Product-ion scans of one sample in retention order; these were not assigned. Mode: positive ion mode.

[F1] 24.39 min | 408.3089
mz,intensity
183.1891,6
209.0255,5
220.0613,11
221.1602,65
222.2829,10
248.2544,11
249.1231,24
250.2101,70
266.1821,90
347.9845,9
354.3030,6
362.2639,71
380.6534,11
390.3186,55
391.2814,27
399.2972,6
406.2856,21
408.3128,100

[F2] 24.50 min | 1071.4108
mz,intensity
111.0299,6
122.0287,5
125.0459,5
242.9338,5
247.9495,5
248.1793,5
287.1074,10
304.9401,12
347.0834,18
433.1191,67
436.5067,6
479.0799,41
511.1053,100
569.5515,5
755.6055,5
989.1595,6

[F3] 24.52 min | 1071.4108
mz,intensity
305.0235,5
433.2400,33
479.2072,6
511.2168,55
567.1981,75
568.5220,5
881.4177,7
927.2764,14
937.4922,6
958.3282,6
959.3993,31
983.3728,19
1014.7219,7
1015.4360,100
1027.5341,5
1028.8109,7
1039.4546,9
1053.2479,5

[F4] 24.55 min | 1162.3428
mz,intensity
220.1054,5
388.9068,5
395.8734,8
438.0124,8
454.0829,5
524.0443,14
537.7888,5
570.0160,17
584.2442,6
587.2230,5
600.0394,8
601.0530,5
602.0366,100
723.6320,7
767.7051,6
875.1597,5
923.3082,5
1007.1493,6

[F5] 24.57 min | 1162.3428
mz,intensity
524.1660,7
570.1251,5
600.2588,3
601.5576,3
602.1696,80
602.9462,3
656.2229,7
657.3137,6
658.2125,100
659.2896,3
663.0364,3
1058.7848,4
1079.3541,26
1132.4844,4
1135.3943,4

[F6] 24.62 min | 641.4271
mz,intensity
219.2032,100
311.3593,25
368.9535,14
453.2808,14
521.2241,18
541.3557,14
543.3564,19
559.2776,19
567.1648,17
581.3578,22
582.5217,14
583.3735,20
585.0092,62
597.3555,13
598.3742,15
611.3090,16
623.4147,97
624.6439,38

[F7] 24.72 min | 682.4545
mz,intensity
426.1644,13
427.2404,13
497.3520,19
503.5752,16
597.2168,20
621.5281,12
622.3770,20
623.5216,12
625.2167,15
626.2402,9
637.4308,65
638.6703,11
646.1476,17
647.3196,18
650.6821,9
664.5194,100
665.4464,38
673.1771,17

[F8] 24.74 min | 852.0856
mz,intensity
345.2152,4
359.2980,4
559.6454,4
569.3429,5
570.2581,4
645.6840,6
667.6731,4
753.6272,5
754.7335,6
764.6335,10
765.4159,12
767.6050,4
791.5725,11
792.8108,22
793.7800,59
805.3483,4
833.6653,20
834.9541,100

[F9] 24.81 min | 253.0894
mz,intensity
85.0378,3
111.1403,7
125.0460,8
141.1163,4
151.0679,10
163.0791,7
169.0921,4
174.9897,16
177.0500,16
179.0541,3
192.9902,49
194.9684,55
197.1370,17
205.0062,4
207.2663,6
210.9786,65
235.2122,100

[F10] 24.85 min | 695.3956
mz,intensity
184.0730,15
353.1865,17
437.2022,3
506.3539,8
525.2146,4
581.2772,34
637.3404,100
695.3872,12

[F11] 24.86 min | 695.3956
mz,intensity
637.3928,100

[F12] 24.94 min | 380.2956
mz,intensity
268.1246,44
321.3340,3
324.2032,36
380.3010,100

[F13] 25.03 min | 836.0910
mz,intensity
400.1305,14
531.4893,4
552.3607,4
554.3561,5
651.6299,5
737.8501,4
748.4904,78
749.5111,21
751.2212,4
775.6025,7
776.5344,27
777.8230,8
803.7117,5
805.8383,6
814.2894,4
816.8918,5
817.6743,22
819.0320,100

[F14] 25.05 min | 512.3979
mz,intensity
104.1070,100
105.1103,34
106.1107,4
124.9997,8
167.9795,5
184.0730,27
185.0767,11
186.0774,7
451.2532,11
512.3973,14

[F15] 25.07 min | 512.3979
mz,intensity
105.1035,15
167.8853,8
283.1454,4
327.3054,9
407.2873,9
425.1599,5
426.9487,12
449.2358,7
451.2499,100
452.1325,7
453.6966,14
468.3000,6
469.1512,5
469.7908,4
470.9394,4
494.2588,58
495.3506,78
503.7089,8

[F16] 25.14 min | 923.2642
mz,intensity
477.0653,33
493.0963,100
511.1061,9
923.2629,41

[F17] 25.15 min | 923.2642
mz,intensity
477.0814,13
493.1142,100
923.2731,69

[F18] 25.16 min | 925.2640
mz,intensity
478.0681,3
479.0633,33
493.0965,8
494.1002,11
495.0946,100
513.1050,9
925.2626,50

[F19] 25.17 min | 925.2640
mz,intensity
478.0455,3
479.0920,14
493.1311,24
494.0970,27
495.0841,100

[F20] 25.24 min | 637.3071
mz,intensity
147.1167,2
165.0310,3
184.0733,1
189.1640,1
241.0621,2
260.9919,1
297.1247,3
337.0235,4
353.1876,21
363.1722,1
393.0861,16
449.1487,2
469.1160,2
525.1719,7
525.2366,3
581.2256,14
581.2990,11
637.3016,100

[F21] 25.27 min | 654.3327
mz,intensity
311.7944,5
397.3736,5
398.2785,8
402.0702,7
415.0745,5
517.5012,6
569.1025,9
571.1653,7
593.2824,8
595.1808,9
596.7966,7
597.4269,5
598.2739,50
625.5195,6
627.1394,41
636.3930,11
637.3267,100
638.2464,5

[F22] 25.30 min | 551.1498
mz,intensity
120.9822,3
138.9927,8
184.0729,6
299.0216,4
373.1102,3
437.0315,2
477.0649,21
493.0961,70
511.1058,9
551.1491,100

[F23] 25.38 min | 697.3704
mz,intensity
599.6308,11
637.3259,100
638.3533,4
639.3226,3
679.2881,6
680.4923,5

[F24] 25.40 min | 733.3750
mz,intensity
184.0196,100
185.0591,5
510.5373,3
547.4427,4
559.3035,3
593.4178,4
604.4240,4
621.6312,3
648.2450,15
649.3752,3
673.2511,10
675.0164,11
687.8710,5
689.3748,7
692.1168,5
711.6910,4
714.7129,11
715.5579,33

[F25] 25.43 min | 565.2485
mz,intensity
215.1172,7
271.1795,4
279.0927,15
335.2457,7
371.1579,5
377.1111,3
453.1728,7
509.2164,100
547.4778,6
548.5127,4

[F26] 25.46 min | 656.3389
mz,intensity
373.1511,14
399.3740,21
445.3542,14
452.3889,14
514.3729,12
553.3383,20
596.4081,10
597.3477,25
600.2480,14
612.1547,25
618.0140,14
621.3780,25
634.4113,23
637.9388,17
639.4469,100
640.1052,10
643.3307,11
652.9628,10

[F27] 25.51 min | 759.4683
mz,intensity
183.9796,15
217.0986,13
219.1281,21
468.2341,30
504.2848,4
524.3109,100
574.2998,4
605.6672,5
629.6714,15
630.3386,65
686.3331,19
741.1143,3
742.4003,13

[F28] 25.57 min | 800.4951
mz,intensity
184.0673,64
527.1799,8
529.7319,8
615.7355,10
653.9487,7
659.2614,7
696.6749,7
702.5493,8
712.5319,7
713.4650,13
715.8778,18
740.5070,13
741.5247,17
742.6421,11
757.6851,9
768.4868,10
782.4280,8
800.4974,100

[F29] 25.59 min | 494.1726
mz,intensity
184.1004,4
340.3959,8
408.9286,6
423.0966,4
431.9432,4
434.0649,8
435.1651,5
445.2138,4
448.1154,3
449.4799,16
452.2874,5
459.0922,6
465.4168,3
467.4381,10
474.4594,5
475.3914,100
476.3466,80
477.4206,13

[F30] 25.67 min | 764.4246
mz,intensity
285.1230,6
328.0802,12
546.2618,100
547.3096,9
708.4750,4
736.4565,29
737.4703,5

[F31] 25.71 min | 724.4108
mz,intensity
227.1036,26
524.5606,27
532.1958,31
533.3380,52
539.4734,37
543.6773,29
553.1272,25
625.6009,69
626.6558,100
639.2891,73
665.3942,29
666.5654,73
681.5402,51
687.9463,27
706.4474,99
707.4600,68
715.2087,29
719.0610,50

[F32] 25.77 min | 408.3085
mz,intensity
135.9823,58
165.0742,23
221.2516,64
222.1854,26
249.1660,49
250.2190,42
266.1346,39
272.2551,31
273.2514,51
284.2196,24
305.0949,32
331.0300,25
348.1452,64
350.4067,25
352.3598,27
362.3887,41
390.3607,100
391.3504,91

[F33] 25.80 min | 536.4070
mz,intensity
104.1071,100
124.9998,5
149.0448,15
167.0553,3
184.0731,22
266.0005,3
281.0508,18
299.0614,24
344.9763,7
359.0282,4
415.0364,8
536.4067,22

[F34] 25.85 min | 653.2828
mz,intensity
329.0968,9
385.1594,4
409.0628,7
541.1568,35
597.2194,100
653.2819,78

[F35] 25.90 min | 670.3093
mz,intensity
283.2997,16
483.5532,8
533.8902,8
566.3525,8
585.2343,17
586.0497,9
588.6796,11
590.4152,8
609.3739,13
611.4934,26
612.4241,15
613.3521,8
614.3790,24
626.0393,9
626.7381,11
635.5146,13
652.3392,46
653.3834,100

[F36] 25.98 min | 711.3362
mz,intensity
470.3076,14
582.4438,17
590.5870,14
591.5770,19
612.6348,24
623.1752,11
626.0921,17
632.8235,13
648.1483,15
651.3690,16
653.3550,100
655.4208,10
667.1826,24
669.5677,11
682.5509,12
692.7689,23
693.5099,40
702.3600,10

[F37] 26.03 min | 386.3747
mz,intensity
297.2781,11
310.3094,6
324.3238,9
325.3292,100
354.2985,11
386.3731,10

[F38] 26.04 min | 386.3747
mz,intensity
238.0744,3
297.3264,11
324.2717,8
325.2672,100
328.2578,4
330.2716,3
354.2592,10
358.2865,3
368.3324,27
369.2827,10

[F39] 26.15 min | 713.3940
mz,intensity
135.0797,7
184.0727,8
189.1256,4
191.1426,100
230.2243,4
280.8984,4
321.1843,9
323.2010,8
369.1800,16
370.1852,34
371.1880,20
377.2475,7
437.5233,4
448.1735,6
449.1688,6
655.3373,5
696.3975,6

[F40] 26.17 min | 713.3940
mz,intensity
321.3026,6
377.2241,5
445.1144,4
528.3047,8
615.6509,10
627.6270,5
628.3771,5
648.4036,5
653.4323,16
654.4241,16
655.3147,100
656.5090,4
669.4915,11
677.4230,5
678.7261,5
695.4049,21
696.4780,64
704.8018,7

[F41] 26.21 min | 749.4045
mz,intensity
183.9920,100
185.0548,8
563.6648,5
651.5988,5
653.2942,7
663.9893,10
675.4100,3
689.3837,5
691.6345,4
713.5204,4
730.6299,5
731.4598,16
736.9053,3

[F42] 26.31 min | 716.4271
mz,intensity
191.0781,15
207.1089,53
285.0407,10
410.1478,100
503.5838,7
508.5598,13
509.3268,22
510.2044,39
511.1905,50
548.0890,60
604.4148,19
656.6462,10
657.3832,10
658.3359,5
659.2710,6
660.3781,44
698.6797,9
699.5853,12

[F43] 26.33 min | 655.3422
mz,intensity
207.1260,4
311.3389,3
341.2037,5
369.2598,16
370.2480,35
371.2177,25
384.0027,4
401.1566,5
447.1858,11
448.3960,8
449.1650,14
570.2624,5
598.3011,16
599.2950,100
612.5045,4
619.1414,5
636.6682,4
637.5841,4

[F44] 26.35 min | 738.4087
mz,intensity
135.0803,6
191.1426,23
213.1245,68
340.1261,4
530.2617,5
548.2717,100
549.2749,3
738.4075,93

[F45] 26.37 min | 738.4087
mz,intensity
213.0747,6
530.2584,5
532.3418,4
548.2830,100
549.3207,4
681.4233,4
682.3986,3
694.3245,6
695.3962,9
720.6302,3

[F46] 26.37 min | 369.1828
mz,intensity
147.1167,4
149.0447,16
167.0552,3
181.0259,32
281.0506,6
299.0613,7
327.0776,8
369.1821,100

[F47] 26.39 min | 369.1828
mz,intensity
147.0625,15
180.9456,13
280.9828,100
309.1017,5
327.0771,13
351.2963,11

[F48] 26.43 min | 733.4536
mz,intensity
184.0729,100
185.0767,14
191.1426,10

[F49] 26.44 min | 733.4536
mz,intensity
184.0088,100
184.9867,12
477.2323,9
478.4183,6
492.4900,6
532.5835,7
604.3649,10
617.4131,7
648.1975,13
660.2775,7
674.6086,7
677.4288,7
689.2214,8
690.6920,7
696.8329,9
714.8710,8
715.6462,18
716.5411,45

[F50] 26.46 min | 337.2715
mz,intensity
117.0778,7
123.0094,5
151.1845,12
165.0685,10
183.0023,7
191.1593,11
195.1612,8
218.9715,11
231.1783,15
233.0437,22
251.9976,6
257.2239,12
263.2119,24
278.1863,14
279.0120,12
311.2694,18
319.3446,100
327.1309,26

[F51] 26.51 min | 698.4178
mz,intensity
311.2742,21
323.1606,3
383.1273,5
443.2511,4
452.2548,10
491.4125,4
508.3086,24
586.3289,8
599.6115,6
600.6306,13
638.3232,4
642.3333,100
654.0848,6
655.1683,4
663.0961,4
680.2691,14
681.5499,50
698.4178,22

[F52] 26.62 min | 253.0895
mz,intensity
109.0486,4
133.0738,5
135.1215,7
147.1458,5
169.0204,9
175.1132,3
177.0117,11
193.0185,36
193.8658,7
195.0707,49
196.1755,6
197.0081,4
211.0435,66
217.1940,16
221.1679,3
235.1010,100

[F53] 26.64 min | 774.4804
mz,intensity
161.0222,4
184.0002,100
185.1548,3
415.2899,6
490.1468,6
515.2708,4
556.4232,6
589.6116,9
671.2209,4
676.5743,5
689.5764,8
715.5568,4
716.3715,12
730.9514,5
734.9952,7
756.6136,6
757.6321,19
772.1753,5

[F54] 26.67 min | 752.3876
mz,intensity
213.1245,11
506.1898,5
532.2026,6
562.2510,31
563.2559,4
696.3242,4
720.3965,9
722.3402,100
737.3606,4
752.3863,63

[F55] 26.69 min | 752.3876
mz,intensity
546.3400,1
562.2540,19
653.5891,4
654.5791,2
666.7899,2
692.4447,1
693.6566,2
695.3639,2
696.3638,8
709.4902,3
720.4296,5
722.3346,24
724.4465,2
734.4409,3
735.3589,4
736.3931,1
737.3324,12
752.3945,100

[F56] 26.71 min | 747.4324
mz,intensity
184.0128,100
185.1172,12
548.3942,5
563.5439,8
649.7214,3
663.2726,6
688.6073,3
712.3982,5
729.6754,5
730.6167,12
731.6202,4

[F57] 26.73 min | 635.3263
mz,intensity
219.1422,7
241.2518,10
271.2579,4
467.2045,4
523.2951,24
579.3232,100

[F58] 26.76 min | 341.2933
mz,intensity
123.1172,1
233.8447,1
324.9858,3
341.2919,100

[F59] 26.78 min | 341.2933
mz,intensity
83.0483,7
175.2249,7
193.1598,7
199.2025,7
211.1653,9
221.0991,13
239.0470,9
241.2426,9
267.3106,17
281.1286,45
283.1891,12
285.1875,19
299.1555,26
299.9501,6
309.1500,9
323.3104,100
324.2408,12
325.1860,9

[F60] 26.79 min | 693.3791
mz,intensity
184.0730,100
185.0765,11
505.3439,4
633.3090,13

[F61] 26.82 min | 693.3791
mz,intensity
184.0625,100
185.0872,12
295.1421,11
437.2347,25
483.3796,24
505.3606,54
519.4703,16
595.5884,13
608.0972,29
620.5455,14
630.2913,16
633.4973,59
635.1821,20
649.3784,24
657.1104,11
675.3551,81
676.4950,32
687.0090,12

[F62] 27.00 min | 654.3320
mz,intensity
311.2591,22
569.2664,6
591.1579,3
598.3609,11
610.0870,3
636.2186,11
637.5518,100

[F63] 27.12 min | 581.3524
mz,intensity
147.1167,6
184.0731,9
239.0477,6
295.1105,4
337.0232,32
393.0855,43
469.1165,21
525.1791,100
526.1806,4
541.8356,3

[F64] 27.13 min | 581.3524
mz,intensity
184.0382,3
469.2458,4
496.0074,4
496.9755,4
521.2708,9
523.3448,7
525.1650,100
526.2986,11
537.3626,5
545.3674,6
563.2529,29
564.3829,6
565.2069,4
573.1149,5

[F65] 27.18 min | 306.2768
mz,intensity
182.9012,2
220.0957,3
222.9758,6
250.0612,2
264.9863,13
265.9384,3
306.2764,100

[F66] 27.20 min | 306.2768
mz,intensity
80.9834,22
137.9701,8
151.1285,6
168.0736,7
179.0564,8
192.9945,8
216.0475,11
224.1970,10
228.2753,15
244.1976,8
246.0239,11
247.0872,10
249.1584,10
264.3118,10
265.0899,14
278.8537,15
288.1395,100
289.0112,26

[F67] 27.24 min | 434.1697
mz,intensity
98.9842,90
124.8917,3
163.0604,15
181.0714,4
184.0735,5
208.9529,6
210.9492,9
237.0791,100
363.3850,3

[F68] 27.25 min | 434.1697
mz,intensity
208.9730,5
209.9896,3
237.0681,34
320.9345,22
321.9413,35
322.9655,55
323.8737,25
324.8628,4
385.0986,100
388.1591,3
415.3788,4
417.1969,43

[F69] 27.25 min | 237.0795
mz,intensity
116.9681,75
134.9786,9
195.0358,95
237.0793,100

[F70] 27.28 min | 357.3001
mz,intensity
115.0509,50
133.0018,32
227.1411,17
245.1574,76
257.1016,16
259.1674,30
265.1422,19
268.9461,20
295.0884,18
297.0353,35
298.3411,13
299.1156,22
300.0432,12
311.3242,22
315.1823,23
339.2331,100
340.0901,32
341.1210,12

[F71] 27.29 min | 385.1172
mz,intensity
149.0446,13
163.0603,100
181.0708,26
237.0791,4
281.0507,17
297.0450,4
299.0611,24
324.3255,28
385.1163,3

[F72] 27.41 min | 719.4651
mz,intensity
183.9978,4
191.1624,3
533.3152,3
534.3453,4
645.3595,7
646.3660,23
663.3529,4
664.3888,7
701.8608,18
702.4819,100

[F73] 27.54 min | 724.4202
mz,intensity
532.3474,42
533.3149,94
534.3015,30
535.3425,4
724.4296,100

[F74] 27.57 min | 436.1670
mz,intensity
98.9842,100
124.9997,57
180.9276,4
184.0728,48
210.9498,14
212.9482,8
220.0254,4
260.2444,4
315.2227,4
335.8548,5

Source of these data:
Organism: Homo sapiens
Acquired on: LTQ Orbitrap Velos
Preparation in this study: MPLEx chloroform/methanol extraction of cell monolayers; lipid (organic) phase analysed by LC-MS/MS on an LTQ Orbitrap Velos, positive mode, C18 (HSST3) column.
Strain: Calu-3
Material: cultured lung cells, lipid extract
Method: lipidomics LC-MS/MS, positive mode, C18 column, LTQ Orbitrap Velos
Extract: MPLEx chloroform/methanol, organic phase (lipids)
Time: 0 h
Treatment: pandemic H1N1 influenza virus (Cal04)
Study: Human Calu-3 cell lipidome response to H1N1
